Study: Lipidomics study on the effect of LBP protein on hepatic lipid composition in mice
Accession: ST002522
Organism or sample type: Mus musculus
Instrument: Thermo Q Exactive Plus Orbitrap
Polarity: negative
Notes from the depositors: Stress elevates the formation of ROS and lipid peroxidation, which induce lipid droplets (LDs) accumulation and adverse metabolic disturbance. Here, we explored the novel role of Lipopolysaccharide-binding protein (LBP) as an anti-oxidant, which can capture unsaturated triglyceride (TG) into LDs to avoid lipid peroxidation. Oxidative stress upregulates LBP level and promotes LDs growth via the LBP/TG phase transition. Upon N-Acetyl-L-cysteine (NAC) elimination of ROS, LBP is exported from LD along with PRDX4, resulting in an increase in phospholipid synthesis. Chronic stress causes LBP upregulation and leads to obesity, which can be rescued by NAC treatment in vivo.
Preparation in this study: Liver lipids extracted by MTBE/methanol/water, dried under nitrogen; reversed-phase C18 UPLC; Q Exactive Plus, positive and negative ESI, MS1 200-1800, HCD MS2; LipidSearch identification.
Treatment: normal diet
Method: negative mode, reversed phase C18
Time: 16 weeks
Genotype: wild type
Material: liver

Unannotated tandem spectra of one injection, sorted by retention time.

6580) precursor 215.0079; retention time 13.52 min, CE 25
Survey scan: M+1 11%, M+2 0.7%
strong (>30%): 215.0078
weak (<5%): 214.9580 215.0556

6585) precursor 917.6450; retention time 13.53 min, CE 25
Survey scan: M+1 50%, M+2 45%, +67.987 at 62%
strong (>30%): 102.9550
medium (5-30%): 91.8903 110.9408 131.9954 212.8411 252.8622 348.8866 547.3059 701.0665 799.6600

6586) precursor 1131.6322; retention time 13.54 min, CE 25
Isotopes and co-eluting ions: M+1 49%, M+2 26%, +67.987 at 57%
strong (>30%): 112.9838 248.9583
medium (5-30%): 180.9709 803.6639
weak (<5%): 248.0498 351.7877 627.4379 656.1146 981.8167

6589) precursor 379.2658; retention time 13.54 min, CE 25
strong (>30%): 174.9542
medium (5-30%): 242.9420

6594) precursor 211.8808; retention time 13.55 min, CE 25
strong (>30%): 126.9032
medium (5-30%): 211.8809

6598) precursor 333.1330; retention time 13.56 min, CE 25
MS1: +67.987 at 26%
strong (>30%): 265.1461
medium (5-30%): 112.9839 196.8833

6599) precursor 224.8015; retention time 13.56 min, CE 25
strong (>30%): 224.8016
medium (5-30%): 126.9031
weak (<5%): 89.0221 105.0486

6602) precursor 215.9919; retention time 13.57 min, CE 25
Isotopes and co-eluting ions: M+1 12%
strong (>30%): 215.9916
weak (<5%): 144.0072

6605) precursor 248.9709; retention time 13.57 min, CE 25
strong (>30%): 112.9838 248.9713
medium (5-30%): 180.9116

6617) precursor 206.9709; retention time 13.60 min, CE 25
strong (>30%): 162.9810 206.9708
medium (5-30%): 118.9913 121.0276 164.8939
weak (<5%): 138.9994 161.0436

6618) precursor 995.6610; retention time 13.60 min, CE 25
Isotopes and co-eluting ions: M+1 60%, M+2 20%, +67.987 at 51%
strong (>30%): 112.9838
medium (5-30%): 168.0277 180.9711 227.9027 399.1279 799.6642
weak (<5%): 80.0451 261.8330

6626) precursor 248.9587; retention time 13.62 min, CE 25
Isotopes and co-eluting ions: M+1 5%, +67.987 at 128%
strong (>30%): 112.9838
medium (5-30%): 180.9108

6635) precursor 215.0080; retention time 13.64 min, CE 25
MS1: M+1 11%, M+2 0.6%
strong (>30%): 215.0079
weak (<5%): 214.9589 215.0573

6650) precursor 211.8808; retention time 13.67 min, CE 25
strong (>30%): 126.9031
medium (5-30%): 211.8807

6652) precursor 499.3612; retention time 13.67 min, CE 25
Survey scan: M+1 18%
strong (>30%): 125.0953 187.0962 243.1222 255.2308 261.1329 499.3628
medium (5-30%): 75.8903 94.0054 126.9032 129.9429 150.0576 158.9764 174.9548 226.9646 294.8870 462.0048

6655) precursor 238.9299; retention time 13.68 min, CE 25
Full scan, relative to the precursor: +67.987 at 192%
strong (>30%): 102.9551
medium (5-30%): 112.9839 126.9029 195.1365 223.0267

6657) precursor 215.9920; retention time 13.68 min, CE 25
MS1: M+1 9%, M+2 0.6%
strong (>30%): 215.9918
weak (<5%): 144.0073

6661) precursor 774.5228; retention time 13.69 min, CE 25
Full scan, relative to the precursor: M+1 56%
strong (>30%): 126.9032

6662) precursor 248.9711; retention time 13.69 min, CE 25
strong (>30%): 112.9838 248.9713
medium (5-30%): 180.9112

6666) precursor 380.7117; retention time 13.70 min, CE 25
strong (>30%): 126.9032 380.7113
medium (5-30%): 98.2636 244.8849

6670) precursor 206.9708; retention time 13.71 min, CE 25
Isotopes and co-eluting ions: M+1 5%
strong (>30%): 162.9810 206.9709
medium (5-30%): 118.9913 121.0277 138.9997 161.0433 164.8929

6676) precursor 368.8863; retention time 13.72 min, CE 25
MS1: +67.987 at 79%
strong (>30%): 164.9255 174.9538
medium (5-30%): 110.9336 120.9382 188.9415 232.9129

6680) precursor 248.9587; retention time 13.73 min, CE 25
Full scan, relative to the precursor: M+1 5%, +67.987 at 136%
strong (>30%): 112.9838
medium (5-30%): 180.9108

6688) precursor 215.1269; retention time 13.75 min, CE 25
strong (>30%): 215.0079
weak (<5%): 214.9582 215.0465 215.0558

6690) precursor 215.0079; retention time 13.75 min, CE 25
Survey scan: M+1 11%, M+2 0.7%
strong (>30%): 215.0079
weak (<5%): 214.9584 215.1267

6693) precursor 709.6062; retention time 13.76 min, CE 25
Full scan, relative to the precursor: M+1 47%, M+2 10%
strong (>30%): 109.9606 198.9209 232.9129 242.9402 284.9292 289.1149 300.9041 473.1542 667.9573

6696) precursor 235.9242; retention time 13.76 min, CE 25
strong (>30%): 103.9184 168.0253
medium (5-30%): 75.8591 87.9234 98.2751 106.9419 110.9395 117.3092 123.9451 146.9365 190.9256 201.0122 229.6627 235.9240

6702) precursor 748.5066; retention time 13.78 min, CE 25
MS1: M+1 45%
strong (>30%): 126.9032

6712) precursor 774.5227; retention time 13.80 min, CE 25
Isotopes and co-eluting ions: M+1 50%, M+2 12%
strong (>30%): 126.9032

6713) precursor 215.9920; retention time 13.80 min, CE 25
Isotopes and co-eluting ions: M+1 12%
strong (>30%): 215.9915
weak (<5%): 144.0071

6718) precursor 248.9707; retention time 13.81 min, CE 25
strong (>30%): 112.9838 248.9713
medium (5-30%): 180.9105

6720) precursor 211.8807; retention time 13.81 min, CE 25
strong (>30%): 126.9031
medium (5-30%): 211.8810

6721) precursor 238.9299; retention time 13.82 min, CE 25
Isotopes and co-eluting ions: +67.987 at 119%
strong (>30%): 102.9551
medium (5-30%): 112.9840 126.9034 195.1373

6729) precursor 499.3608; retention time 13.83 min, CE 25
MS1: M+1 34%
strong (>30%): 125.0954 187.0952 243.1219 255.2305 261.1331 294.8854 499.3611
medium (5-30%): 108.0898 152.0885 158.9761 168.0511 174.9535 226.9643 228.8140 424.0692

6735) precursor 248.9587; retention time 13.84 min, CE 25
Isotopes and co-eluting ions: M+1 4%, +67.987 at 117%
strong (>30%): 112.9838
medium (5-30%): 180.9113

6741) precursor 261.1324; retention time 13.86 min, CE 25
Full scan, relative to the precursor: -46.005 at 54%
strong (>30%): 125.0953 187.0956 261.1325
medium (5-30%): 126.9029 146.9211 214.9242 227.0146
weak (<5%): 77.9058 124.9465 176.8449

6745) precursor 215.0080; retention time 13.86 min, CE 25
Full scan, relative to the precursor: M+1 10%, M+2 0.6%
strong (>30%): 215.0079
weak (<5%): 215.0472 215.0570

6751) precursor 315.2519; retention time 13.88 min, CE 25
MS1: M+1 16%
strong (>30%): 315.2516
weak (<5%): 112.9838 126.9033 144.8934 168.0465 169.8383 178.8962 178.9556 246.8837 246.9429 287.2214

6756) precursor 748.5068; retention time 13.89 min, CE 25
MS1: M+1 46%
strong (>30%): 126.9031

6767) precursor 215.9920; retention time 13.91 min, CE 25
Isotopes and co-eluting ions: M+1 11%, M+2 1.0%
strong (>30%): 215.9918
weak (<5%): 144.0071
